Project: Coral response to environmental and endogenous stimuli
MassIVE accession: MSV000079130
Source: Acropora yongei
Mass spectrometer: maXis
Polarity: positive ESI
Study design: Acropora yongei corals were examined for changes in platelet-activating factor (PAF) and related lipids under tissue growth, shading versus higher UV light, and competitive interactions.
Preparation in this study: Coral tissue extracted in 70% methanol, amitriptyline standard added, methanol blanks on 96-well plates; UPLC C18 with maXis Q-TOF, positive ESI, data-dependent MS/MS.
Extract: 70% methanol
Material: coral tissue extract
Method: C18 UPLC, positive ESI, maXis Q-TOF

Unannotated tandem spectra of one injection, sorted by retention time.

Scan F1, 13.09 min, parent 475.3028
- VERY STRONG, over 50%: 200.947
- STRONG, 20 to 50%: 134.998 143.046 158.961 202.987 242.942 251.112 263.130 319.949 335.155 347.101 410.221 444.431 472.207 472.315
- MEDIUM, 5 to 20%: 201.945 473.029 473.301

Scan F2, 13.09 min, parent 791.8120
- VERY STRONG, over 50%: 226.948
- STRONG, 20 to 50%: 158.963 265.965 294.929 362.923 364.923 379.911 404.907 430.910 432.922 472.893 498.893 566.901 608.862 702.853
- MEDIUM, 5 to 20%: 515.879 677.817 770.842

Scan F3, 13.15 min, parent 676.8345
- VERY STRONG, over 50%: 200.950 336.925
- STRONG, 20 to 50%: 226.949
- MEDIUM, 5 to 20%: 158.963 159.971 179.063 197.994 227.953 242.924 268.942 362.923 378.901 379.915 404.910 430.908 446.897 447.910 582.884

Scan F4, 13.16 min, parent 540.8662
- VERY STRONG, over 50%: 200.950
- STRONG, 20 to 50%: 158.964
- MEDIUM, 5 to 20%: 129.988 179.036 202.947 226.951 227.942 238.905 238.930 242.923 243.940 269.933 304.999 310.932 336.926 378.918 405.195 538.281

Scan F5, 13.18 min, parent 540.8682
- VERY STRONG, over 50%: 200.953
- STRONG, 20 to 50%: 226.953
- MEDIUM, 5 to 20%: 158.964 159.970 174.955 201.956 202.963 220.947 228.958 238.954 270.869 310.922 336.929
- WEAK, up to 5%: 176.941 202.995 453.223 485.250 537.635

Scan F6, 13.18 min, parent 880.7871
- VERY STRONG, over 50%: 226.950 608.878 744.863
- STRONG, 20 to 50%: 183.063 336.931 362.927 430.916 446.877 472.903 609.901 676.866 702.862 838.852
- MEDIUM, 5 to 20%: 294.938 540.897 550.092 578.862 877.489

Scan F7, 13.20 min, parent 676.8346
- VERY STRONG, over 50%: 200.951 226.953 336.928
- STRONG, 20 to 50%: 404.918
- MEDIUM, 5 to 20%: 104.104 158.964 181.079 201.964 271.987 294.938 310.916 338.929 362.925 378.914 406.928 430.912 448.950 498.882

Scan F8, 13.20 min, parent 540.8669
- VERY STRONG, over 50%: 200.952
- STRONG, 20 to 50%: 158.967 226.949
- MEDIUM, 5 to 20%: 129.990 139.037 174.957 201.957 242.936 265.959 270.863 288.913 362.935 378.912 444.915 447.905 471.154 473.312 538.291

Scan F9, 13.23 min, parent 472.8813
- VERY STRONG, over 50%: 200.954
- STRONG, 20 to 50%: 158.963 220.937 264.844
- MEDIUM, 5 to 20%: 106.950 129.985 172.108 174.927 174.956 214.927 226.951 235.127 242.930 267.841 278.924 304.920 318.915 361.093

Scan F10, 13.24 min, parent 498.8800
- VERY STRONG, over 50%: 158.964 226.953
- MEDIUM, 5 to 20%: 90.978 159.969 160.969 220.935 223.930 224.921 227.954 278.904 288.923 298.923 350.894 376.896 414.899 460.091 490.868 496.582

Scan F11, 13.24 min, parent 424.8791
- VERY STRONG, over 50%: 220.933
- MEDIUM, 5 to 20%: 90.980 158.961 176.034 194.933 221.939 231.928 232.926 267.109 288.924 300.915 302.921 306.886 307.877 312.908 334.883 357.102 381.126

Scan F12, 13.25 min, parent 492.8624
- VERY STRONG, over 50%: 220.933
- STRONG, 20 to 50%: 158.964 220.837 288.923
- MEDIUM, 5 to 20%: 150.973 159.965 164.914 173.133 174.955 200.958 219.093 238.946 240.952 282.900 289.922 298.909 336.805 454.864

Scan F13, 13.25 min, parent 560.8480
- VERY STRONG, over 50%: 220.935 288.923
- STRONG, 20 to 50%: 158.962 226.957
- MEDIUM, 5 to 20%: 90.984 216.940 222.938 223.927 224.932 236.904 236.931 240.906 242.933 262.936 288.971 289.927 336.935 418.859

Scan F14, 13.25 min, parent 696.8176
- VERY STRONG, over 50%: 226.952 288.921
- STRONG, 20 to 50%: 158.966 424.895
- MEDIUM, 5 to 20%: 143.929 220.938 282.886 294.931 330.914 334.905 340.284 340.934 374.874 420.949 431.922 481.129 486.869 488.895

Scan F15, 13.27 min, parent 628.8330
- VERY STRONG, over 50%: 288.924
- STRONG, 20 to 50%: 158.966 220.936 226.953 289.924
- MEDIUM, 5 to 20%: 106.956 132.990 184.076 265.014 301.132 318.196 324.880 356.920 376.852 386.862 418.877 424.853 512.783

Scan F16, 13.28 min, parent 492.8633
- VERY STRONG, over 50%: 220.933
- STRONG, 20 to 50%: 226.959 288.922
- MEDIUM, 5 to 20%: 90.979 228.903 260.129 298.916 310.890 348.887 350.889 354.902 358.988 360.026 372.906 392.882 403.274 437.731 491.312
